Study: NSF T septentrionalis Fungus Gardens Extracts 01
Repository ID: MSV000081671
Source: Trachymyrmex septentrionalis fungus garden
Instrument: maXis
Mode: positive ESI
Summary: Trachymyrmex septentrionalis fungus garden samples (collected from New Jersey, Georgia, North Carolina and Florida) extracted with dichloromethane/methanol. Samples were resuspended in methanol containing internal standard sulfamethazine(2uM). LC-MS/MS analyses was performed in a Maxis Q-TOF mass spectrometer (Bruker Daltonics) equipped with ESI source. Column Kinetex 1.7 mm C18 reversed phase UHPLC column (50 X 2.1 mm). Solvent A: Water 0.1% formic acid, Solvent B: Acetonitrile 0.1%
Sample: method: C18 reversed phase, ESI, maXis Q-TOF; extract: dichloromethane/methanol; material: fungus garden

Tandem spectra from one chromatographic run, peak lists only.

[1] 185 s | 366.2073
208.095/100,
309.158/42,
261.132/21,
213.128/14,
233.146/12,
279.143/9,
209.100/8,
262.136/7,
251.153/6,
281.161/6,
195.034/5,
263.125/5,
234.148/5,
278.136/5,
304.040/5,
317.867/5,
312.166/5,
220.104/4,
308.190/4,
287.180/4,
288.191/4,
310.167/4,
329.137/4,
280.147/4,
325.214/4,
342.202/4,
223.026/4,
294.176/3,
307.273/3,
221.137/3,
229.149/3,
236.054/3,
341.158/3,
337.212/3,
249.136/3,
339.072/3

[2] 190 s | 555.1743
247.048/100,
229.039/31,
265.056/18,
211.025/14,
248.049/14,
401.112/11,
383.100/6,
314.090/6,
545.959/6,
213.027/5,
212.036/5,
384.015/5,
384.101/5,
167.038/5,
274.004/5,
272.173/5,
251.040/5,
302.998/5,
402.126/4,
249.036/4,
248.103/4,
444.098/4,
403.115/4,
203.056/4,
250.903/4,
283.041/4,
269.030/3,
448.226/3,
342.088/3,
435.930/3,
385.656/3,
535.235/3,
413.099/3,
421.149/3,
433.091/3,
386.171/3

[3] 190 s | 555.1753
247.050/100,
229.040/23,
211.028/22,
265.060/18,
383.101/8,
401.112/4,
266.055/4,
233.019/3,
257.037/3,
403.127/3,
249.134/3,
351.145/3,
342.111/3,
267.063/3,
284.094/3,
287.120/3,
249.043/3,
251.019/3,
306.081/3,
402.112/3,
293.121/3,
247.010/3,
445.208/2,
227.004/2,
230.038/2,
345.102/2,
249.065/2,
476.543/2,
198.099/2,
213.021/2,
248.079/2,
247.156/2,
347.986/2,
381.094/2,
285.105/2,
250.074/2

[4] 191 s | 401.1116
247.048/100,
229.041/33,
265.059/24,
211.027/20,
245.017/9,
211.110/8,
248.056/8,
227.061/8,
218.047/7,
245.041/6,
305.117/6,
212.028/6,
220.095/6,
280.090/6,
354.084/6,
295.038/5,
294.098/5,
249.061/5,
201.097/5,
238.813/4,
399.268/4,
241.245/3,
249.866/3,
295.108/3

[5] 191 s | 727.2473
401.111/100,
383.103/73,
247.047/54,
229.037/20,
402.112/16,
384.105/16,
211.027/16,
265.061/10,
266.057/6,
248.054/6,
365.095/4,
381.100/4,
269.049/4,
385.114/4,
403.120/3,
374.459/3,
366.093/3,
212.029/3,
378.120/3,
341.084/3,
683.161/2,
626.247/2,
641.305/2,
468.028/2,
346.162/2,
404.113/2

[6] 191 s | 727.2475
401.113/100,
383.103/59,
247.048/56,
229.037/22,
402.109/17,
211.029/15,
385.102/11,
265.059/9,
248.050/9,
401.065/8,
384.103/8,
246.990/5,
403.121/5,
365.082/5,
405.103/5,
459.560/4,
307.172/4,
449.117/4,
220.112/4,
241.040/4,
655.196/4,
384.147/4,
270.073/4,
321.016/4,
481.138/4,
387.063/3,
702.213/3,
341.171/3,
542.145/3,
419.067/3,
233.005/3,
384.066/3,
450.105/3,
596.113/3,
261.030/3,
619.230/3

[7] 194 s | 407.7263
376.195/100,
295.144/59,
279.147/33,
192.100/18,
185.093/18,
213.123/17,
297.930/16,
389.003/16,
272.915/15,
211.150/15,
196.905/15,
362.219/15,
262.001/14,
179.092/13,
379.192/13,
370.170/13,
191.045/12,
234.145/12,
245.759/12,
349.062/12,
302.036/12,
313.210/11,
329.035/11,
350.146/11,
293.172/11,
373.988/10,
393.095/10,
281.152/10,
283.065/10,
286.051/10,
166.058/9,
280.152/9,
294.181/9,
268.954/8,
216.065/7,
198.066/7

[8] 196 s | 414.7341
376.198/100,
309.153/51,
213.124/26,
261.137/25,
279.143/23,
220.102/10,
377.207/10,
280.146/8,
223.155/7,
251.149/7,
241.143/7,
332.092/7,
280.100/6,
195.110/6,
265.118/6,
239.035/6,
245.975/6,
277.130/5,
180.131/5,
284.057/5,
379.200/5,
227.985/5,
241.097/5,
357.021/5,
351.149/5,
233.138/5,
262.144/5,
310.157/5,
361.096/5,
281.165/4,
287.165/4,
412.220/4,
308.205/4,
310.177/4,
211.041/4,
150.012/4

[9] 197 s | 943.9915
943.988/100,
524.981/9,
206.048/8,
797.982/7,
606.704/7,
806.014/7,
732.793/7,
855.218/7,
365.096/7,
732.534/6,
424.979/6,
754.644/6,
516.959/6,
243.105/6,
825.193/6,
902.991/6,
743.604/5,
754.367/5,
477.007/5,
710.861/5,
759.094/5,
769.914/5,
852.129/5,
382.042/5,
664.225/5,
886.305/5,
741.190/5,
424.476/4,
724.099/4,
821.690/4,
699.175/4,
733.917/4,
843.672/4,
252.071/4,
401.304/4,
621.088/4

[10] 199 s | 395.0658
184.091/100,
228.081/29,
206.044/12,
268.109/11,
233.046/10,
229.081/10,
301.987/9,
308.001/9,
282.916/9,
369.134/8,
265.065/8,
282.991/8,
383.058/8,
186.081/6,
280.057/6,
335.995/5,
267.175/5,
355.228/5,
290.185/4,
185.092/4,
321.205/4,
290.064/3

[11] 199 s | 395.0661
184.089/100,
185.095/19,
329.111/12,
199.140/11,
267.200/10,
278.089/10,
195.933/10,
229.082/10,
170.011/9,
229.119/9,
221.109/8,
178.047/8,
228.083/8,
250.958/7,
315.874/7,
351.071/7,
186.101/7,
301.124/7,
234.116/6,
242.139/6,
310.003/6,
350.103/6,
218.048/6,
230.077/6,
385.080/5,
360.259/5,
364.300/5,
251.080/5,
260.014/5,
167.992/5,
374.079/4,
337.119/4,
393.105/4,
378.147/3

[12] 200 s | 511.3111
213.123/100,
205.119/14,
322.053/13,
441.161/11,
272.202/11,
435.117/10,
311.880/10,
311.996/10,
292.171/10,
330.953/10,
482.501/9,
431.097/9,
452.712/9,
273.146/9,
355.074/9,
361.106/9,
184.070/8,
365.062/8,
369.996/8,
443.143/8,
225.114/8,
364.232/7,
339.092/7,
409.184/7,
215.026/7,
321.162/7,
300.934/7,
275.182/7,
387.042/6,
402.862/6,
325.220/6,
464.021/6,
382.923/5,
291.895/5,
271.208/4,
330.194/4

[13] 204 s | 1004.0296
943.994/100,
595.551/21,
431.089/21,
623.659/16,
399.867/16,
686.413/15,
393.102/15,
646.663/15,
767.845/15,
764.060/14,
768.143/14,
684.627/13,
806.035/13,
263.163/13,
284.129/13,
371.181/13,
498.506/13,
862.079/13,
944.980/12,
488.088/12,
544.986/12,
709.434/12,
741.004/12,
804.566/12,
791.591/12,
807.094/12,
365.138/11,
951.211/11,
643.019/11,
964.388/11,
516.127/11,
696.494/11,
850.587/10,
884.159/10,
613.920/10,
803.222/10

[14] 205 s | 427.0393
216.125/100,
185.099/94,
217.071/35,
242.138/13,
216.066/13,
261.067/12,
202.045/10,
186.098/8,
204.055/8,
367.001/8,
339.972/8,
357.108/8,
194.008/8,
184.167/7,
197.959/7,
193.014/7,
218.080/7,
226.064/7,
321.825/6,
413.008/6,
217.123/6,
260.110/6,
289.061/6,
287.046/6,
298.193/6,
219.003/5,
201.040/5,
184.095/5,
274.985/5,
363.086/5,
279.181/5,
219.065/4,
251.158/4,
217.203/4,
261.032/4,
268.093/4

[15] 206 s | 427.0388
185.097/100,
216.121/69,
217.070/66,
186.102/14,
201.035/11,
229.092/10,
261.061/10,
317.078/9,
383.048/9,
223.155/8,
218.066/8,
259.047/8,
219.061/8,
202.046/7,
265.113/7,
339.073/7,
239.073/6,
184.086/6,
330.082/6,
310.147/5,
268.094/5,
418.003/5,
425.040/5,
216.061/5,
334.002/5,
235.119/5,
319.874/5,
305.929/5,
238.044/4,
242.863/4,
242.133/4,
282.103/4,
416.309/3,
348.162/3,
425.157/3,
326.954/3

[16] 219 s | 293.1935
230.107/100,
212.099/36,
248.119/24,
231.114/19,
257.115/17,
194.084/14,
175.105/12,
259.044/12,
277.091/11,
229.943/11,
193.116/11,
216.130/10,
275.132/10,
283.164/10,
263.044/9,
281.049/9,
207.144/8,
266.131/8,
268.955/8,
213.102/6,
215.097/6,
247.149/5,
230.901/5,
249.067/3

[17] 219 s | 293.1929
230.107/100,
257.117/68,
212.098/57,
248.116/51,
202.106/27,
207.124/22,
227.060/22,
174.912/21,
230.950/18,
266.080/18,
272.943/15,
193.123/14,
198.130/13,
213.093/13,
230.163/12,
232.896/12,
252.972/11,
221.878/11,
275.160/11,
291.047/11,
230.041/11,
232.081/10,
272.170/9,
185.098/8,
276.948/8,
250.066/7,
214.102/7,
263.027/7

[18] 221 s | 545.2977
213.126/100,
192.100/52,
337.100/27,
356.001/17,
223.044/16,
251.903/16,
441.141/16,
501.029/16,
482.181/15,
493.994/14,
237.121/14,
453.183/14,
494.265/14,
289.146/13,
401.056/13,
436.961/13,
304.058/12,
305.177/12,
302.055/12,
363.184/11,
213.164/11,
437.172/11,
229.123/11,
291.195/10,
209.129/10,
405.126/9,
426.818/8,
426.960/8,
296.150/7,
423.224/7,
440.143/7,
223.169/6,
311.094/6,
433.172/6,
262.112/6

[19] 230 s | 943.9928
943.992/100,
567.333/11,
772.181/8,
790.009/8,
234.120/8,
717.635/8,
478.564/8,
652.652/7,
303.135/7,
796.571/7,
424.981/6,
554.166/6,
422.970/6,
464.062/6,
328.941/6,
442.482/6,
741.492/6,
700.496/5,
566.185/5,
881.992/5,
336.976/5,
648.783/5,
785.036/5,
507.946/5,
333.036/5,
207.073/5,
375.863/5,
236.054/5,
599.032/4,
819.261/4,
638.061/4,
412.684/4,
711.166/4,
495.118/4,
739.811/4,
808.011/4

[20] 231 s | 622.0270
622.027/100,
380.931/19,
567.216/18,
603.732/17,
298.018/17,
595.069/17,
512.235/17,
461.026/16,
498.514/16,
524.192/14,
199.072/14,
558.014/13,
584.989/13,
454.975/13,
384.159/13,
416.950/13,
193.122/13,
392.050/13,
482.130/13,
400.944/13,
329.140/12,
491.982/12,
523.172/11,
343.089/10,
485.154/10,
611.072/10,
426.746/10,
427.992/10,
551.207/10,
333.979/10,
454.103/10,
589.266/9,
540.000/9,
363.147/9,
503.274/9,
239.098/8

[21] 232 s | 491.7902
326.090/100,
188.103/96,
234.166/84,
342.185/84,
344.867/81,
233.075/79,
394.216/76,
465.272/76,
308.189/72,
379.270/69,
374.197/69,
338.005/68,
489.278/68,
489.312/66,
396.255/64,
217.969/63,
219.003/63,
387.140/63,
475.307/63,
293.197/61,
292.937/60,
472.813/60,
296.207/59,
314.052/57,
427.199/57,
310.157/56,
369.199/56,
330.158/54,
368.935/53,
379.433/53,
456.292/51,
375.191/50

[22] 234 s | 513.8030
177.115/100,
355.104/91,
184.066/83,
188.101/79,
371.669/77,
217.085/73,
261.019/65,
395.482/65,
212.890/64,
368.961/63,
346.083/61,
353.020/61,
305.041/60,
276.103/59,
419.215/59,
361.252/58,
444.230/57,
459.055/57,
480.123/57,
495.980/57,
325.095/56,
511.259/56,
480.164/55,
485.164/55,
363.676/53,
388.859/52,
335.056/51,
431.189/51,
451.199/50,
389.233/49,
507.294/46,
403.053/44

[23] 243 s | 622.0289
622.029/100,
540.019/40,
527.131/25,
566.245/21,
322.156/20,
358.955/19,
397.096/19,
602.826/19,
596.162/19,
475.989/18,
612.315/18,
473.989/17,
369.113/16,
477.987/16,
306.056/16,
249.120/16,
380.974/15,
531.237/14,
514.089/14,
233.986/13,
349.226/13,
600.604/13,
453.944/13,
518.979/12,
216.081/11,
498.922/11,
472.167/11,
615.383/11,
437.002/11,
424.051/11,
506.269/11,
355.082/10,
336.796/10,
523.957/10,
514.202/10,
521.862/10

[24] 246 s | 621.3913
565.202/100,
454.912/99,
386.169/95,
324.854/91,
440.079/91,
503.307/90,
510.902/88,
618.884/88,
447.050/87,
494.090/87,
388.980/74,
475.989/74,
500.282/74,
582.161/73,
240.943/73,
370.150/69,
291.079/67,
571.039/67,
605.177/67,
410.923/66,
395.962/62,
533.680/60,
375.169/58,
388.073/58,
368.852/56,
374.883/54,
602.284/53,
474.281/52,
463.295/51,
536.123/51,
586.987/51,
543.222/50,
353.222/47,
416.922/46,
474.858/46,
481.995/46

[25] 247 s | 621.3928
427.139/100,
349.173/84,
469.416/74,
413.265/72,
351.975/71,
400.877/71,
490.286/69,
228.099/66,
237.057/64,
390.800/58,
450.549/58,
227.070/57,
309.115/57,
376.938/56,
439.278/55,
446.193/55,
545.939/55,
421.280/53,
508.044/49,
550.742/48,
582.192/47,
504.892/46,
513.285/46,
542.332/46,
406.932/45,
408.078/45,
326.208/44,
450.114/44,
498.331/44,
391.216/43,
328.032/42,
565.963/42,
477.088/41,
600.263/41,
578.296/41,
585.309/40

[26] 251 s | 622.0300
622.026/100,
480.318/21,
499.337/16,
373.073/15,
466.903/15,
339.883/15,
357.167/15,
482.923/14,
391.979/14,
212.093/14,
403.231/13,
256.117/13,
455.992/13,
420.281/13,
512.955/12,
620.315/12,
354.988/12,
510.949/12,
506.847/12,
319.023/11,
416.173/11,
400.183/11,
333.106/11,
297.068/10,
485.122/10,
558.003/10,
249.966/10,
291.936/10,
442.907/10,
555.118/10,
261.110/10,
412.328/10,
395.972/9,
619.123/9,
528.285/9,
501.170/8

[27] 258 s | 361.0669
302.029/100,
218.014/16,
303.029/12,
318.943/10,
270.050/8,
232.008/8,
293.073/8,
209.080/7,
206.072/6,
218.094/6,
308.157/6,
206.838/6,
341.082/5,
304.031/5,
269.052/4,
359.234/3

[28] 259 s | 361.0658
302.027/100,
361.067/26,
184.829/21,
269.050/17,
265.034/17,
314.106/15,
167.992/13,
216.062/13,
319.223/11,
303.031/9

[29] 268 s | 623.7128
622.032/100,
540.002/22,
210.120/15,
519.393/15,
392.092/13,
410.997/13,
561.751/13,
543.053/13,
430.067/12,
312.875/11,
466.854/11,
422.815/11,
552.992/11,
558.209/11,
334.990/11,
365.044/10,
387.166/10,
410.938/10,
413.253/10,
506.849/10,
393.049/10,
356.262/10,
239.031/10,
454.735/10,
479.513/9,
444.317/8,
591.021/8,
496.002/8,
336.974/8,
572.923/8,
406.077/8,
186.135/7,
566.103/7,
542.938/7,
221.138/6,
585.248/6

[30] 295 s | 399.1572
232.171/100,
233.174/31,
214.152/10,
289.094/10,
304.100/10,
336.260/9,
360.977/9,
260.982/8,
335.122/8,
185.067/8,
397.226/8,
251.148/8,
343.996/8,
307.137/7,
269.053/7,
299.139/6,
300.091/6,
252.059/4

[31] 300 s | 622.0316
622.026/100,
305.159/19,
519.246/17,
499.007/15,
366.973/14,
395.186/14,
583.053/13,
612.677/13,
340.912/12,
507.278/12,
402.230/12,
520.622/12,
223.012/11,
175.092/11,
267.186/11,
222.145/11,
466.563/11,
452.530/10,
438.233/10,
491.866/10,
177.111/10,
306.150/10,
221.138/9,
459.162/9,
176.113/9,
581.939/9,
620.344/9,
210.964/9,
376.201/9,
358.165/9,
513.270/9,
188.116/9,
513.870/9,
534.287/9,
265.168/8,
382.282/8

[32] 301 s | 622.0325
358.863/100,
406.704/93,
314.827/84,
511.306/79,
379.137/78,
203.069/76,
251.038/73,
532.730/70,
338.826/69,
599.003/66,
620.343/66,
469.231/64,
551.887/62,
588.194/61,
360.771/61,
409.264/61,
428.905/61,
414.919/59,
348.177/56,
524.263/56,
177.110/54,
563.137/54,
581.005/54,
456.441/52,
378.183/50,
569.034/50,
291.201/49,
500.822/49,
535.054/49,
378.125/48,
475.238/48,
540.946/48,
305.102/47,
420.998/47,
288.149/46,
349.192/44

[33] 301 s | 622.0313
622.026/100,
501.752/21,
504.775/18,
344.064/15,
613.351/15,
485.843/14,
275.192/14,
566.146/14,
472.295/13,
588.261/13,
480.305/13,
224.066/12,
466.849/12,
521.963/12,
424.389/12,
587.181/12,
493.312/11,
416.976/11,
519.003/11,
361.137/11,
254.040/11,
607.266/11,
549.170/11,
603.096/11,
612.350/11,
492.086/11,
526.228/11,
374.905/10,
570.311/10,
420.810/10,
456.244/10,
579.807/10,
424.743/9,
584.837/9,
581.042/9,
430.915/9

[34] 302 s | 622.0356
622.029/100,
539.997/26,
287.153/24,
383.055/21,
373.898/19,
438.927/18,
386.063/17,
265.104/17,
613.352/17,
558.044/17,
507.247/16,
450.221/15,
544.107/15,
444.468/14,
453.132/14,
582.316/14,
602.028/14,
605.358/14,
240.113/14,
375.203/13,
415.961/13,
567.202/13,
414.964/13,
421.081/13,
486.790/13,
452.305/13,
461.130/13,
441.157/13,
475.996/13,
472.125/12,
497.222/12,
583.255/12,
487.466/12,
544.974/12,
559.297/12,
489.161/12

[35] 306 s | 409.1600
409.163/100,
253.001/15,
227.119/14,
260.977/14,
253.044/13,
278.876/13,
225.969/13,
210.063/12,
280.132/12,
327.017/12,
328.145/11,
222.957/11,
252.148/10,
259.942/10,
373.027/10,
302.959/10,
310.904/9,
406.235/9,
373.964/9,
215.106/9,
321.126/9,
239.039/8,
374.007/8,
253.824/8,
306.845/6,
329.220/6,
378.001/6,
389.027/5

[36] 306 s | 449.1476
337.019/100,
393.087/57,
394.101/18,
204.899/16,
388.845/14,
447.268/14,
338.090/12,
254.976/12,
366.064/12,
297.222/11,
338.022/11,
355.050/11,
351.047/10,
320.181/10,
239.042/10,
230.850/8,
310.103/8,
335.195/8,
393.018/5,
241.761/5

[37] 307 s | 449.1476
337.025/100,
393.084/39,
338.035/17,
267.069/15,
337.204/15,
322.149/13,
447.307/12,
393.255/9,
355.030/9,
344.970/9,
318.970/8,
344.773/8,
332.129/7,
342.242/7,
230.944/7,
400.842/7,
447.281/6,
227.036/6,
337.147/6,
414.777/6,
337.693/4,
394.114/4

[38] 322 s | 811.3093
425.138/100,
426.145/35,
409.159/18,
427.144/17,
429.185/8,
624.472/7,
431.032/7,
462.102/7,
214.129/7,
551.106/7,
433.139/7,
446.111/7,
653.119/6,
478.135/6,
345.139/6,
497.947/6,
279.237/6,
424.272/6,
725.024/6,
429.264/6,
579.026/6,
801.836/6,
680.071/5,
226.019/5,
668.827/5,
426.199/5,
663.103/5,
748.317/5,
411.165/5,
684.311/5,
731.032/5,
777.200/5,
476.286/5,
413.265/4,
228.066/4,
309.200/4

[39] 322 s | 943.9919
943.992/100,
451.494/12,
199.076/12,
409.159/12,
901.998/12,
186.084/10,
509.125/9,
733.887/9,
590.800/9,
433.957/8,
265.163/8,
741.403/8,
730.232/8,
487.002/7,
722.672/7,
287.072/7,
693.117/7,
415.217/7,
524.634/7,
532.416/7,
906.943/7,
922.027/7,
370.205/6,
498.488/6,
586.827/6,
705.943/6,
430.950/6,
528.133/6,
808.218/6,
760.981/5,
618.350/5,
612.304/5,
694.232/5,
398.923/5,
285.006/5,
679.375/5

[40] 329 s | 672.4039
185.098/100,
628.414/58,
629.419/26,
187.094/22,
230.091/22,
229.090/16,
186.107/14,
461.362/13,
466.158/12,
589.032/10,
592.401/10,
325.866/9,
654.401/9,
469.935/9,
609.256/9,
343.008/9,
455.293/9,
252.072/9,
363.096/9,
386.078/9,
438.686/9,
177.124/8,
380.143/8,
499.800/8,
450.816/8,
483.990/8,
430.506/7,
637.378/7,
245.089/7,
569.319/7,
560.176/7,
231.100/7,
212.090/7,
518.555/7,
409.024/7,
670.452/6
